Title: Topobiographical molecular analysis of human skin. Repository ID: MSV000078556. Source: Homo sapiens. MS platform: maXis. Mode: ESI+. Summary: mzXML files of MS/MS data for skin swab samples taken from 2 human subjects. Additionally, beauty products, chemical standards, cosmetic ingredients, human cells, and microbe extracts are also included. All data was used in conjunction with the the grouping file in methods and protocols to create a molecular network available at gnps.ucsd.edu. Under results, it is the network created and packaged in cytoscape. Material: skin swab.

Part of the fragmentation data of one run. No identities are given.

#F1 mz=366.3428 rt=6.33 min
Peak m/z: 133.0863; 151.0959; 177.1108; 195.1226; 196.1271; 199.2041; 243.2278; 305.2646; 309.1918; 327.1999; 345.2080; 349.2942; 350.3000; 351.3059
Height: 29; 6; 12; 75; 16; 7; 10; 5; 6; 14; 14; 100; 23; 6

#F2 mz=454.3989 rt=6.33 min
Peak m/z: 133.0864; 134.0923; 177.1088; 178.1098; 221.1344; 227.1983; 243.2300; 283.1747; 284.1790; 287.2560; 349.2957; 437.3469; 438.3476; 439.3568
Height: 19; 7; 11; 7; 7; 16; 16; 34; 12; 10; 7; 100; 32; 8

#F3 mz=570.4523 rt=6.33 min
Peak m/z: 177.1114; 227.1272; 227.2000; 228.2039; 301.1379; 339.2036; 365.2334; 475.3399; 535.3251; 551.3704; 551.4155; 553.3431; 553.3915; 554.3954
Height: 10; 13; 100; 18; 6; 6; 8; 6; 11; 7; 8; 10; 32; 12

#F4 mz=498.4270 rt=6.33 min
Peak m/z: 100.0772; 133.0837; 155.1743; 177.1106; 221.1316; 227.1993; 243.2386; 287.2524; 304.2788; 327.2018; 328.2049; 339.2951; 481.3716; 482.3772
Height: 11; 36; 18; 30; 14; 21; 14; 21; 11; 48; 23; 16; 100; 21

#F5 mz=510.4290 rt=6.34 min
Peak m/z: 133.0864; 144.1374; 227.2000; 228.2050; 324.3306; 324.3668; 325.3315; 368.3895; 402.3581; 501.8855; 502.3902; 502.8920; 503.3952; 507.3642
Height: 17; 14; 50; 14; 17; 11; 15; 11; 16; 100; 48; 28; 20; 11

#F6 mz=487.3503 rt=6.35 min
Peak m/z: 117.0908; 133.0863; 177.1077; 277.0064; 294.7697; 313.2754; 316.7738; 338.7850; 360.8028; 401.1598; 419.1820; 479.8740; 480.3718; 480.8733
Height: 20; 53; 22; 18; 20; 29; 23; 37; 20; 22; 18; 100; 41; 60

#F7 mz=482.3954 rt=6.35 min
Peak m/z: 133.0874; 227.2005; 228.2005; 247.2112; 259.1493; 272.7445; 328.2067; 330.7292; 401.2729; 404.8315; 457.1559; 465.3383; 466.3458; 474.3045
Height: 7; 100; 17; 6; 5; 5; 5; 6; 9; 5; 6; 16; 9; 5

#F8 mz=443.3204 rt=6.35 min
Peak m/z: 133.0856; 154.1540; 177.1055; 195.1215; 210.1159; 227.1273; 257.2520; 257.2772; 316.7781; 363.3115; 364.3104; 435.8432; 436.3520; 441.3356
Height: 11; 10; 11; 16; 7; 7; 9; 8; 12; 100; 16; 7; 10; 7

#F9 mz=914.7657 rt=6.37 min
Peak m/z: 175.1150; 292.2091; 296.3261; 324.3608; 325.3659; 336.2344; 378.2300; 380.2578; 381.7606; 385.2856; 424.2973; 560.4890; 757.9795; 776.8535
Height: 44; 85; 49; 95; 52; 100; 39; 93; 43; 48; 72; 46; 59; 41

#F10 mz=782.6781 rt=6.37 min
Peak m/z: 108.0897; 142.1275; 198.1415; 248.1833; 251.1184; 255.2322; 324.3628; 371.2102; 380.2620; 494.2500; 530.3552; 558.3015; 779.4280; 779.9723
Height: 36; 52; 42; 92; 32; 99; 100; 33; 53; 34; 33; 36; 34; 47

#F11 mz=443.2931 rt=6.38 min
Peak m/z: 117.0938; 133.0860; 195.1230; 210.0986; 229.2274; 253.1451; 266.1443; 294.7653; 315.1815; 317.2671; 363.1415; 363.3094; 364.3135; 441.7667
Height: 8; 18; 21; 8; 8; 23; 8; 8; 16; 9; 8; 100; 16; 17

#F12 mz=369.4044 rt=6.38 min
Peak m/z: 106.0863; 165.0901; 185.0253; 189.0931; 193.1526; 227.1277; 228.1323; 324.3270; 325.3239; 327.1964; 330.3040; 345.2080; 367.1382; 367.2943
Height: 47; 26; 14; 13; 13; 100; 20; 41; 20; 35; 14; 23; 15; 17

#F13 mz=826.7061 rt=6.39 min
Peak m/z: 91.0558; 145.0841; 173.1212; 256.2354; 282.3121; 292.2098; 296.3297; 324.3652; 336.2407; 380.2791; 487.2324; 773.5045; 815.5035; 824.5374
Height: 45; 38; 37; 37; 40; 82; 43; 100; 78; 38; 63; 38; 40; 49

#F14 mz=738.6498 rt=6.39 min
Peak m/z: 116.1063; 160.1377; 204.1643; 217.1332; 245.0154; 249.1917; 255.2349; 310.3466; 324.3614; 325.3651; 428.4146; 727.4433; 727.9424; 735.9591
Height: 44; 30; 43; 29; 29; 37; 77; 34; 100; 47; 32; 40; 50; 30

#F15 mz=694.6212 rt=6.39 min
Peak m/z: 177.1188; 197.9876; 201.1106; 255.2317; 324.3643; 368.3161; 379.1454; 402.2169; 421.2026; 442.2956; 465.2554; 519.9053; 557.3293; 692.4269
Height: 34; 25; 29; 100; 69; 26; 34; 29; 25; 36; 28; 28; 26; 28

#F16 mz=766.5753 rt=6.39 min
Peak m/z: 107.0854; 174.9624; 214.1175; 247.2039; 255.2287; 342.1834; 353.2169; 365.1281; 437.2993; 705.4630; 749.5051; 750.5050; 760.3785; 763.5019
Height: 38; 34; 35; 65; 42; 35; 35; 72; 35; 34; 100; 91; 34; 52

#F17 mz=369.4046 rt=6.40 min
Peak m/z: 121.0641; 133.0883; 165.0913; 183.1021; 227.0644; 227.1252; 228.1324; 324.3256; 325.3232; 327.1992; 343.3245; 348.2823; 367.1392; 367.3641
Height: 22; 12; 24; 12; 13; 100; 19; 56; 17; 18; 13; 13; 23; 19

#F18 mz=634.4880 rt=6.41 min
Peak m/z: 116.1084; 184.0750; 247.2054; 255.2276; 278.7016; 291.2277; 319.2328; 335.1178; 337.1030; 339.1586; 492.2938; 615.4084; 617.4255; 618.4306
Height: 12; 17; 25; 12; 12; 20; 18; 22; 25; 30; 12; 13; 100; 19

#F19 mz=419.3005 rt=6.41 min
Peak m/z: 95.0853; 106.0674; 133.0856; 149.1328; 159.1129; 163.0760; 199.1278; 207.1151; 229.2235; 385.2896; 392.1753; 400.2867; 401.2234; 417.3077
Height: 38; 39; 67; 34; 33; 100; 44; 41; 41; 39; 36; 42; 34; 34

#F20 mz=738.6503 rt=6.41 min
Peak m/z: 148.0495; 245.1400; 248.1906; 292.2155; 324.3599; 336.2323; 362.1988; 618.3684; 629.0186; 727.9499; 735.4048; 735.9600; 736.4258; 736.4874
Height: 41; 64; 46; 51; 100; 47; 49; 41; 41; 46; 44; 58; 46; 58

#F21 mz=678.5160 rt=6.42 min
Peak m/z: 121.0647; 133.0870; 177.1106; 311.1492; 337.1040; 349.1795; 365.1373; 366.1390; 379.1512; 380.1559; 597.3195; 661.4506; 662.4542; 663.4561
Height: 23; 35; 30; 18; 35; 32; 55; 22; 24; 22; 19; 100; 78; 28

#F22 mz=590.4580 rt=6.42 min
Peak m/z: 91.0535; 117.0729; 133.0857; 177.1133; 265.1689; 291.2334; 335.2551; 369.1851; 530.3613; 553.3891; 573.4016; 574.4008; 580.9390; 581.4401
Height: 16; 15; 28; 22; 18; 34; 23; 17; 16; 18; 100; 49; 22; 17

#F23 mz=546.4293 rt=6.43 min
Peak m/z: 103.0385; 177.1140; 221.1411; 291.2324; 335.2574; 403.2330; 404.2351; 441.3248; 485.3491; 494.3604; 528.3488; 529.3732; 530.3799; 536.8966
Height: 16; 21; 25; 42; 34; 45; 28; 17; 21; 23; 18; 100; 55; 27

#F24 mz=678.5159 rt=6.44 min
Peak m/z: 133.0863; 219.1223; 247.2057; 248.2077; 255.1545; 265.1630; 291.2281; 335.2625; 337.1088; 365.1385; 617.4221; 661.4525; 662.4534; 663.4731
Height: 23; 13; 23; 12; 11; 13; 23; 17; 13; 43; 12; 100; 31; 19

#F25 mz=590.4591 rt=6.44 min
Peak m/z: 121.0617; 131.0692; 132.0939; 147.0804; 177.1097; 253.1418; 265.1612; 291.2344; 335.2607; 447.2633; 553.3375; 573.3990; 574.4067; 575.4056
Height: 10; 10; 15; 18; 24; 9; 9; 9; 9; 16; 10; 100; 31; 17

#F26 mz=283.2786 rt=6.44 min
Peak m/z: 103.0776; 107.0825; 109.0998; 112.1242; 121.1000; 123.1201; 151.1486; 154.0750; 175.1097; 177.1599; 181.1569; 183.1021; 203.1145; 247.2390
Height: 74; 69; 59; 82; 100; 62; 56; 59; 59; 69; 62; 62; 59; 97

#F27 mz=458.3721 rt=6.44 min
Peak m/z: 121.0647; 133.0846; 165.0901; 271.1528; 292.2413; 315.1803; 316.1856; 335.2606; 351.1487; 387.1685; 397.2964; 423.3250; 441.3197; 442.3224
Height: 9; 9; 18; 15; 8; 100; 20; 10; 7; 7; 7; 9; 53; 22

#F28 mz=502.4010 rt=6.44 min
Peak m/z: 121.0651; 149.1327; 165.0931; 177.1113; 210.1187; 247.2034; 291.2353; 315.1790; 359.2057; 360.2062; 441.3215; 485.3476; 486.3490; 487.3478
Height: 8; 10; 7; 15; 8; 12; 12; 8; 44; 11; 9; 100; 19; 9

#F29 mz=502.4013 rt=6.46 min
Peak m/z: 121.0629; 133.0866; 177.1142; 271.1537; 291.2309; 315.1816; 359.2069; 360.2121; 407.3368; 408.3423; 424.3632; 441.3190; 485.3481; 486.3476
Height: 9; 16; 14; 7; 13; 13; 55; 7; 51; 13; 17; 8; 100; 36

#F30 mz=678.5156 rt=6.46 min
Peak m/z: 95.0465; 133.0874; 134.0656; 210.1187; 221.1387; 247.2069; 278.7115; 291.2325; 365.1426; 371.2196; 444.7227; 618.4313; 661.4546; 662.4507
Height: 17; 22; 16; 19; 25; 43; 17; 28; 22; 26; 17; 21; 100; 34

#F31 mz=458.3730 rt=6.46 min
Peak m/z: 121.0650; 133.0843; 165.0893; 177.1076; 198.9895; 209.1178; 227.1256; 271.1547; 291.2268; 315.1798; 316.1837; 403.2886; 441.3203; 442.3258
Height: 10; 9; 9; 9; 10; 17; 13; 9; 18; 100; 26; 10; 93; 26

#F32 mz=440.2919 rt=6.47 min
Peak m/z: 113.1329; 121.0648; 133.0854; 165.0916; 177.1099; 180.9799; 181.9809; 198.9904; 199.9962; 271.1509; 291.2340; 311.1153; 315.1796; 316.1835
Height: 22; 13; 26; 27; 32; 58; 16; 71; 14; 17; 12; 10; 100; 24

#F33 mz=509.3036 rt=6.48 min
Peak m/z: 142.0588; 429.3183; 430.3262; 431.3219; 506.3074; 507.3285
Height: 2; 31; 5; 3; 7; 100

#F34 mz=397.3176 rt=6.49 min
Peak m/z: 118.0747; 121.0651; 133.0861; 163.0788; 165.0912; 166.0948; 177.1109; 209.1152; 227.1268; 247.2008; 271.1543; 272.1580; 273.1625; 291.2310
Height: 4; 15; 14; 4; 36; 10; 7; 11; 5; 11; 100; 17; 4; 7

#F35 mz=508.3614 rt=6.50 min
Peak m/z: 155.0687; 230.1173; 243.1547; 424.3626; 429.3192; 430.3212; 487.3261; 498.8593; 499.3608; 499.8618; 501.3281; 505.2543; 505.8642; 506.3074
Height: 14; 15; 11; 12; 100; 30; 13; 24; 16; 12; 18; 11; 14; 63

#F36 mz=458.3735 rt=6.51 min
Peak m/z: 121.0652; 127.1489; 133.0859; 165.0909; 177.1132; 209.1188; 271.1510; 291.2314; 315.1799; 316.1821; 335.2602; 440.3003; 441.3208; 442.3241
Height: 10; 5; 15; 11; 7; 10; 6; 8; 100; 20; 7; 4; 74; 16

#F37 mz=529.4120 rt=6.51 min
Peak m/z: 133.0844; 177.1127; 333.1913; 451.3589; 452.3709; 520.8684; 521.3718; 521.8685; 523.3455; 523.8448; 524.3530; 526.4275; 527.4339; 527.8790
Height: 36; 44; 27; 28; 29; 100; 91; 53; 63; 36; 22; 20; 23; 50

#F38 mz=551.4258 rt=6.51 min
Peak m/z: 133.0856; 289.1602; 298.1749; 451.3584; 452.3675; 468.3869; 469.3967; 473.3444; 474.3507; 528.9978; 542.8832; 543.3855; 543.8647; 545.3489
Height: 31; 18; 16; 25; 13; 39; 21; 100; 24; 18; 60; 19; 13; 34

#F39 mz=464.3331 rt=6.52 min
Peak m/z: 111.0418; 144.0754; 146.0941; 177.1109; 202.9645; 209.0050; 213.2312; 333.0955; 377.2177; 385.3076; 445.2212; 446.2335; 447.3063; 462.2827
Height: 20; 22; 22; 21; 31; 20; 32; 29; 29; 22; 37; 27; 24; 100

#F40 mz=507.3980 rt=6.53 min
Peak m/z: 102.0661; 133.0847; 177.1121; 257.2501; 333.1880; 414.7631; 417.2376; 498.8567; 499.3594; 499.8586; 501.3350; 501.8366; 502.3359; 505.8612
Height: 8; 13; 13; 7; 8; 8; 9; 100; 44; 13; 33; 11; 7; 11

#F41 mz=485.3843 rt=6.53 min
Peak m/z: 124.0805; 133.0869; 177.1147; 221.1374; 257.2463; 265.1640; 392.7493; 468.3246; 476.8422; 477.3437; 477.8473; 478.3489; 479.3214; 479.8238
Height: 9; 20; 14; 8; 10; 12; 15; 11; 100; 81; 23; 8; 46; 22

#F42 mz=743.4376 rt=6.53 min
Peak m/z: 107.0835; 125.0955; 245.1356; 313.2723; 352.2452; 429.2795; 430.7720; 483.3675; 484.3717; 485.3745; 519.3121; 571.7656; 740.4860; 741.4421
Height: 6; 9; 9; 6; 6; 6; 6; 100; 34; 6; 6; 6; 6; 6

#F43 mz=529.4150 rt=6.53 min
Peak m/z: 221.1449; 232.1346; 243.1458; 451.3634; 452.3621; 520.8679; 521.3747; 521.8723; 522.3688; 526.3239; 526.4359; 527.2746; 527.4283; 527.8788
Height: 18; 18; 21; 100; 30; 86; 19; 24; 17; 24; 88; 24; 44; 41

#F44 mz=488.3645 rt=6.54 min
Peak m/z: 133.0853; 177.1105; 221.1348; 243.1501; 392.7496; 395.2292; 476.8421; 477.3444; 477.8481; 479.3240; 479.8221; 485.3554; 485.8559; 486.3565
Height: 21; 22; 17; 21; 21; 21; 87; 74; 27; 100; 29; 85; 98; 50

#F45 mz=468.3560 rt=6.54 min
Peak m/z: 133.0867; 221.1337; 243.1505; 265.1640; 373.2118; 384.7417; 451.3592; 457.3062; 457.8117; 458.3064; 461.8396; 465.8214; 466.3207; 466.8250
Height: 26; 22; 31; 18; 20; 17; 18; 82; 57; 29; 27; 92; 100; 26

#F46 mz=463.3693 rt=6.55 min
Peak m/z: 133.0842; 177.1104; 232.1278; 265.1625; 370.7351; 373.2065; 446.3160; 454.8305; 455.3331; 455.8298; 456.3365; 457.3080; 457.8088; 461.8351
Height: 8; 6; 5; 6; 14; 6; 7; 100; 48; 11; 5; 38; 21; 8

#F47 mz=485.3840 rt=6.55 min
Peak m/z: 102.0681; 133.0873; 221.1370; 243.1541; 283.1743; 384.2366; 392.7493; 476.8431; 477.3441; 477.8459; 479.3186; 479.8192; 482.4041; 483.8464
Height: 15; 21; 20; 15; 18; 25; 26; 100; 79; 41; 30; 26; 22; 20

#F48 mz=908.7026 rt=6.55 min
Peak m/z: 133.0852; 160.0824; 189.0877; 234.2384; 257.2437; 308.1790; 401.1653; 553.3612; 569.2486; 576.3012; 581.3656; 826.5716; 891.6215; 892.6359
Height: 48; 28; 25; 28; 28; 26; 25; 31; 36; 31; 26; 27; 100; 47

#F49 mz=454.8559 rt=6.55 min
Peak m/z: 95.0834; 133.0865; 199.1267; 221.1342; 232.1266; 257.2403; 315.1764; 335.7523; 362.2171; 362.7293; 370.7358; 421.2653; 441.3221; 453.2964
Height: 44; 49; 37; 63; 46; 52; 58; 47; 100; 42; 46; 42; 84; 82

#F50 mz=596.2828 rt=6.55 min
Peak m/z: 105.0325; 133.0844; 149.0589; 150.0629; 163.0751; 164.0772; 193.0876; 221.1152; 222.1177; 243.1550; 341.1003; 342.1021; 369.1363; 415.2547
Height: 23; 14; 78; 17; 100; 12; 47; 32; 15; 10; 60; 12; 11; 11

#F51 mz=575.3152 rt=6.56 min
Peak m/z: 133.0844; 160.9540; 163.0740; 231.1359; 243.1220; 278.1543; 405.2758; 451.2664; 455.3291; 456.3445; 495.3358; 572.4749; 573.2599; 573.4080
Height: 39; 39; 100; 39; 42; 38; 38; 38; 39; 58; 42; 51; 41; 41

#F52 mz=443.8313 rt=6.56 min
Peak m/z: 133.0844; 177.1139; 243.1529; 340.2099; 351.1998; 424.3107; 432.8175; 433.3181; 433.8195; 435.2950; 435.7967; 436.2981; 441.3271; 441.8335
Height: 12; 17; 10; 19; 28; 10; 49; 34; 34; 100; 46; 12; 25; 23

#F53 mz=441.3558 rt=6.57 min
Peak m/z: 133.0853; 315.1815; 340.2103; 348.7216; 351.1970; 421.3524; 424.3035; 432.8160; 433.3175; 433.8188; 434.3132; 435.2923; 435.7952; 436.2973
Height: 14; 7; 13; 16; 17; 7; 8; 100; 76; 10; 8; 66; 30; 8

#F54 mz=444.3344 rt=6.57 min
Peak m/z: 133.0857; 177.1114; 221.1399; 340.2126; 348.7257; 351.2015; 432.8166; 433.3173; 433.8199; 435.2942; 435.7953; 436.2976; 441.3215; 442.3248
Height: 35; 13; 12; 13; 12; 20; 28; 25; 24; 100; 44; 32; 16; 14

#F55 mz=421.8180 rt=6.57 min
Peak m/z: 133.0854; 177.1107; 199.1237; 265.1634; 329.1908; 340.2086; 407.3354; 410.8011; 411.3063; 413.2804; 413.7815; 414.2842; 419.2751; 420.2809
Height: 29; 20; 22; 18; 26; 17; 17; 35; 24; 73; 63; 18; 100; 49

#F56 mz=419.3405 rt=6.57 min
Peak m/z: 133.0867; 196.0870; 232.1355; 257.2502; 318.1978; 326.7093; 327.2044; 329.1883; 410.8031; 411.3047; 411.8043; 413.2817; 413.7824; 414.2849
Height: 27; 10; 11; 8; 17; 13; 9; 23; 77; 31; 20; 100; 20; 11

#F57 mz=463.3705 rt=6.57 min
Peak m/z: 159.1229; 189.0329; 214.9211; 222.1510; 246.0809; 337.1589; 363.2285; 370.7289; 429.2585; 453.8292; 454.8309; 455.3241; 457.3043; 461.8276
Height: 20; 23; 24; 23; 20; 33; 30; 38; 21; 20; 100; 44; 27; 27

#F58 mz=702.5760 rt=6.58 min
Peak m/z: 145.1224; 170.0793; 177.1105; 299.0714; 315.2870; 355.2700; 365.1418; 373.1777; 373.2584; 375.2523; 656.3395; 685.5141; 686.5126; 700.5020
Height: 46; 54; 98; 50; 46; 46; 88; 48; 48; 62; 50; 100; 52; 56

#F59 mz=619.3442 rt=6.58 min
Peak m/z: 142.9397; 195.0616; 221.0757; 221.1402; 239.0872; 240.0892; 243.1168; 265.1029; 319.2176; 499.3578; 500.3633; 516.3592; 539.3483; 617.4261
Height: 18; 14; 16; 13; 14; 15; 12; 19; 13; 100; 28; 13; 20; 16

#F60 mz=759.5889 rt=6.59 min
Peak m/z: 117.0910; 133.0858; 177.1133; 213.2195; 219.1241; 221.1384; 223.1537; 257.2444; 258.2507; 355.2288; 485.2984; 591.3588; 627.4653; 756.5221
Height: 64; 100; 90; 51; 41; 80; 42; 94; 57; 38; 45; 70; 42; 56

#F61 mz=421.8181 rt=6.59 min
Peak m/z: 133.0862; 163.0755; 227.1063; 239.1498; 329.1908; 329.6887; 407.3398; 410.8033; 413.2800; 413.7843; 414.2928; 414.8087; 419.2750; 420.2782
Height: 11; 16; 14; 30; 27; 15; 17; 16; 49; 27; 10; 12; 100; 51

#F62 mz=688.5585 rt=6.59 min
Peak m/z: 117.0873; 133.0855; 161.1154; 169.1885; 177.1104; 257.2497; 265.1642; 301.2679; 309.1871; 371.2216; 375.2528; 503.3042; 671.4943; 672.4941
Height: 9; 41; 11; 11; 20; 13; 29; 22; 11; 12; 15; 13; 100; 51

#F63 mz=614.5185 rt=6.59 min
Peak m/z: 119.0879; 133.0842; 171.0686; 177.1126; 221.1340; 251.0792; 254.1361; 421.3577; 486.6548; 499.3583; 597.4564; 598.4614; 599.4590; 612.9124
Height: 26; 54; 26; 32; 47; 52; 27; 28; 26; 50; 100; 40; 45; 53

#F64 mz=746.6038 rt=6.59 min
Peak m/z: 101.0602; 177.1110; 196.1233; 221.1348; 258.1389; 283.2560; 377.7390; 483.3767; 582.3551; 660.1142; 663.3528; 693.4692; 729.5363; 730.5294
Height: 29; 29; 35; 34; 30; 32; 35; 29; 34; 32; 49; 35; 100; 73

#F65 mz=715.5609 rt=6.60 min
Peak m/z: 117.0896; 133.0854; 161.1158; 177.1108; 178.1119; 213.2234; 221.1378; 257.2477; 258.2502; 265.1631; 301.2710; 302.2767; 309.1852; 353.2138
Height: 32; 100; 25; 71; 26; 31; 47; 37; 28; 30; 52; 23; 19; 20

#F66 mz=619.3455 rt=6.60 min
Peak m/z: 127.0714; 141.1149; 151.0344; 239.0883; 288.0793; 301.2657; 340.9305; 420.2280; 499.3629; 515.3582; 539.3494; 539.4086; 540.4190; 616.4827
Height: 27; 26; 42; 37; 26; 30; 27; 30; 61; 32; 33; 100; 42; 32

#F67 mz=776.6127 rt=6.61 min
Peak m/z: 111.0825; 142.0209; 195.1250; 233.0774; 256.1591; 257.2481; 283.2616; 345.3034; 485.2898; 759.5496; 760.5426; 773.5601; 774.5676; 774.7215
Height: 19; 25; 19; 20; 20; 41; 29; 21; 25; 100; 48; 23; 25; 24

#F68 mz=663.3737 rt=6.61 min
Peak m/z: 151.0326; 161.0876; 221.0767; 239.0864; 285.1308; 296.3273; 363.2425; 365.1410; 543.3856; 544.3929; 554.8914; 563.4066; 659.5139; 660.5173
Height: 12; 13; 15; 16; 11; 11; 12; 11; 100; 39; 11; 33; 18; 20

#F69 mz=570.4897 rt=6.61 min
Peak m/z: 133.0877; 135.0827; 177.1152; 219.1199; 221.1311; 265.1647; 290.2226; 315.2917; 353.2234; 529.4963; 553.4278; 554.4310; 555.4451; 568.3601
Height: 22; 16; 25; 22; 17; 25; 16; 22; 22; 17; 100; 31; 28; 20

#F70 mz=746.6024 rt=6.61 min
Peak m/z: 109.1008; 133.0858; 212.0975; 217.1333; 221.1376; 312.3006; 346.7886; 389.1966; 649.4492; 650.4481; 673.3228; 693.4254; 729.5316; 743.4498
Height: 47; 42; 40; 40; 47; 42; 47; 46; 65; 44; 44; 42; 100; 44

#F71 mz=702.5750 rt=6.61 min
Peak m/z: 100.1131; 111.0846; 125.1313; 133.0861; 146.0941; 281.9037; 283.2617; 374.2079; 587.4039; 605.4233; 606.4297; 685.5115; 686.5048; 687.5123
Height: 9; 9; 8; 15; 8; 9; 9; 11; 11; 100; 24; 30; 26; 11

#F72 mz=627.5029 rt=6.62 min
Peak m/z: 117.0915; 133.0857; 177.1129; 213.2205; 221.1389; 257.2464; 258.2526; 265.1639; 301.2745; 302.2787; 309.1913; 345.2999; 459.2852; 583.4433
Height: 19; 100; 83; 35; 66; 85; 29; 21; 35; 13; 12; 21; 24; 12

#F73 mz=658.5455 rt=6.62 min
Peak m/z: 133.0853; 177.1106; 254.1426; 283.2674; 303.1113; 365.1390; 459.2823; 543.3856; 561.3978; 561.4581; 562.4021; 563.3963; 641.4842; 642.4941
Height: 10; 11; 9; 7; 7; 7; 8; 23; 100; 8; 39; 13; 37; 13

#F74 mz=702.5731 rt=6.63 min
Peak m/z: 283.1101; 503.3030; 587.4065; 605.4239; 606.4251; 607.4349; 608.4272; 625.3954; 682.5112; 685.5078; 686.5142; 687.5143; 700.4882; 700.5245
Height: 5; 6; 14; 100; 22; 10; 4; 6; 4; 23; 10; 6; 5; 7

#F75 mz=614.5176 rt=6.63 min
Peak m/z: 119.0845; 128.0595; 173.1515; 173.1814; 315.2921; 316.2924; 337.1074; 341.2390; 415.2538; 429.2316; 585.3656; 597.4576; 598.4612; 599.4698
Height: 10; 10; 21; 12; 15; 13; 13; 10; 11; 12; 10; 100; 33; 22

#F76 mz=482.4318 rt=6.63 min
Peak m/z: 133.0833; 146.0941; 161.1154; 177.1109; 199.1283; 221.1411; 233.0927; 265.1618; 283.1762; 340.2090; 421.1008; 465.3792; 466.3859; 480.8064
Height: 26; 11; 11; 13; 11; 18; 10; 13; 63; 11; 11; 100; 36; 15

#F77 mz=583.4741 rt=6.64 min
Peak m/z: 117.0902; 133.0860; 161.1166; 169.1951; 177.1118; 213.2204; 221.1382; 257.2487; 258.2491; 265.1670; 283.1770; 301.2756; 353.2156; 415.2496
Height: 13; 100; 9; 12; 55; 27; 32; 39; 13; 17; 9; 33; 14; 25

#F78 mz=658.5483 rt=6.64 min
Peak m/z: 107.0875; 133.0862; 177.1118; 221.1362; 283.2633; 293.2018; 359.3138; 459.2782; 471.3206; 546.8097; 561.3979; 562.3951; 641.4825; 642.4902
Height: 17; 44; 34; 27; 25; 18; 19; 21; 21; 17; 62; 23; 100; 22

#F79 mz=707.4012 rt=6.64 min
Peak m/z: 142.9393; 177.1123; 352.2152; 361.1930; 365.1372; 544.4018; 587.4122; 588.4173; 605.4299; 606.4216; 627.4623; 628.4703; 703.5408; 704.5401
Height: 12; 14; 12; 12; 32; 15; 100; 26; 13; 20; 23; 18; 22; 12

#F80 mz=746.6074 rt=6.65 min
Peak m/z: 177.1110; 183.2215; 265.1647; 283.2640; 547.3323; 548.3356; 631.4399; 645.5028; 649.4506; 650.4519; 651.4502; 729.5307; 730.5328; 745.0406
Height: 4; 3; 4; 8; 4; 3; 4; 4; 100; 38; 10; 14; 6; 4

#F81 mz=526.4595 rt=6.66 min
Peak m/z: 133.0852; 177.1111; 221.1379; 227.1256; 245.1407; 257.2423; 265.1675; 295.1775; 301.2703; 327.2007; 328.1986; 507.3746; 509.4040; 510.4060
Height: 18; 20; 10; 11; 12; 11; 11; 10; 11; 39; 11; 23; 100; 37

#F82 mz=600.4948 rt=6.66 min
Peak m/z: 133.0854; 177.1110; 221.1400; 257.2466; 265.1676; 301.2759; 415.2512; 416.2604; 503.3160; 539.4091; 583.4434; 584.4417; 585.4572; 598.3530
Height: 18; 23; 15; 12; 11; 11; 16; 11; 11; 11; 100; 31; 12; 15

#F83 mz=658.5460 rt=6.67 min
Peak m/z: 109.0634; 133.0863; 177.1120; 265.1680; 271.2640; 315.2870; 459.2748; 553.4265; 561.3973; 641.4803; 642.4838; 648.9825; 656.4957; 656.9997
Height: 12; 25; 35; 14; 16; 14; 30; 13; 23; 100; 32; 18; 23; 23

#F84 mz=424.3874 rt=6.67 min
Peak m/z: 117.0901; 133.0861; 134.0882; 177.1122; 213.2194; 221.1390; 239.1489; 240.1546; 257.2458; 301.2744; 319.2818; 407.3364; 408.3399; 409.3435
Height: 3; 24; 4; 12; 4; 4; 35; 5; 10; 8; 3; 100; 30; 5

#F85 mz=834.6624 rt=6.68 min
Peak m/z: 119.0858; 133.0854; 221.1432; 265.1635; 283.2610; 315.2881; 385.2218; 442.2734; 524.9951; 737.5036; 738.4985; 739.5101; 817.5875; 818.5856
Height: 19; 39; 17; 17; 14; 17; 15; 16; 14; 100; 44; 20; 60; 21

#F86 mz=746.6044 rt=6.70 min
Peak m/z: 117.0680; 133.0865; 168.0835; 175.0966; 221.1354; 232.1313; 307.1397; 391.2269; 411.7935; 413.1987; 650.4598; 729.5308; 730.5450; 743.4433
Height: 13; 40; 15; 13; 19; 15; 17; 16; 15; 21; 19; 100; 33; 15

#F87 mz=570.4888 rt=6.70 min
Peak m/z: 133.0852; 177.1115; 183.2128; 221.1360; 265.1641; 297.2425; 298.2374; 309.1892; 315.2874; 327.2026; 371.2271; 553.4294; 554.4357; 555.4410
Height: 52; 20; 13; 14; 17; 20; 17; 12; 18; 12; 34; 100; 44; 19

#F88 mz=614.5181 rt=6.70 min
Peak m/z: 133.0862; 177.1104; 221.1362; 298.2528; 324.3629; 337.1072; 415.2564; 457.2154; 597.4557; 598.4573; 599.4563; 603.9638; 612.4652; 612.9684
Height: 21; 15; 31; 15; 14; 15; 41; 16; 100; 40; 16; 16; 45; 31

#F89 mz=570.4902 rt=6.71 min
Peak m/z: 133.0854; 134.0876; 177.1141; 183.2069; 221.1373; 271.2604; 297.2397; 309.1948; 315.2877; 371.2269; 553.4307; 554.4302; 555.4318; 568.4365
Height: 29; 8; 18; 8; 6; 7; 9; 9; 9; 27; 100; 27; 8; 11

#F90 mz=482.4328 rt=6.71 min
Peak m/z: 133.0854; 177.1100; 199.1249; 221.1338; 271.2606; 283.1758; 284.1778; 293.2209; 315.2849; 371.1717; 388.2125; 438.2143; 465.3773; 466.3784
Height: 19; 23; 5; 6; 7; 29; 10; 5; 8; 5; 4; 4; 100; 20

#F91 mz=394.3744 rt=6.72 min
Peak m/z: 102.0660; 111.0699; 113.1010; 133.0874; 145.0988; 181.0310; 195.1208; 196.1253; 212.2132; 271.2550; 353.1758; 371.1296; 377.3272; 378.3306
Height: 9; 9; 9; 22; 8; 8; 100; 19; 10; 8; 11; 8; 83; 12
